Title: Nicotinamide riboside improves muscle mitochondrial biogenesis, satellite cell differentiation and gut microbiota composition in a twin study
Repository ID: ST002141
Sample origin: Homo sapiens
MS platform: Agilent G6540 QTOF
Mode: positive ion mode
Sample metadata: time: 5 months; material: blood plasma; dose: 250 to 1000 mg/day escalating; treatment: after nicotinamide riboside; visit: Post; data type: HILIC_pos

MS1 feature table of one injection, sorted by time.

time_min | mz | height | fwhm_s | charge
10.35 | 227.170 | 6.2e2 | 5 | -
10.35 | 229.199 | 5.3e2 | 18 | -
10.36 | 123.055 | 4.9e2 | 11 | -
10.36 | 298.224 | 4.4e2 | 7 | -
10.36 | 148.097 | 4.4e2 | 7 | -
10.36 | 312.235 | 4.3e2 | 8 | -
10.36 | 145.985 | 4.3e2 | 12 | -
10.37 | 203.063 | 4.4e2 | 12 | -
10.37 | 395.168 | 4.3e2 | 9 | -
10.37 | 123.088 | 3.8e2 | 7 | -
10.38 | 369.384 | 3.8e2 | 11 | -
10.38 | 162.126 | 3.7e2 | 10 | -
10.40 | 408.365 | 4.5e2 | 18 | -
10.40 | 312.365 | 4.0e2 | 7 | -
10.41 | 196.153 | 5.5e2 | 14 | -
10.42 | 119.089 | 1.1e3 | 15 | -
10.43 | 112.039 | 7.3e2 | 4 | -
10.43 | 182.138 | 5.7e2 | 18 | -
10.43 | 235.001 | 4.9e2 | 7 | -
10.43 | 225.133 | 4.5e2 | 6 | -
10.44 | 393.289 | 6.8e2 | 4 | -
10.46 | 251.185 | 1.0e3 | 9 | -
10.46 | 240.181 | 5.6e2 | 15 | -
10.47 | 225.130 | 6.0e2 | 12 | -
10.47 | 129.102 | 5.8e2 | 18 | -
10.47 | 336.327 | 5.5e2 | 3 | -
10.47 | 169.095 | 5.1e2 | 4 | -
10.47 | 124.040 | 4.1e2 | 8 | -
10.47 | 325.205 | 3.7e2 | 12 | -
10.48 | 199.139 | 6.1e2 | 4 | -
10.48 | 266.224 | 4.6e2 | 13 | -
10.49 | 139.050 | 4.9e2 | 6 | -
10.49 | 296.214 | 4.4e2 | 6 | -
10.49 | 157.133 | 4.1e2 | 15 | -
10.50 | 166.121 | 4.5e2 | 8 | -
10.50 | 240.145 | 4.0e2 | 6 | -
10.51 | 239.149 | 1.2e3 | 30 | -
10.51 | 111.055 | 7.7e2 | 4 | -
10.52 | 239.082 | 5.1e2 | 11 | -
10.53 | 195.185 | 5.0e2 | 12 | -
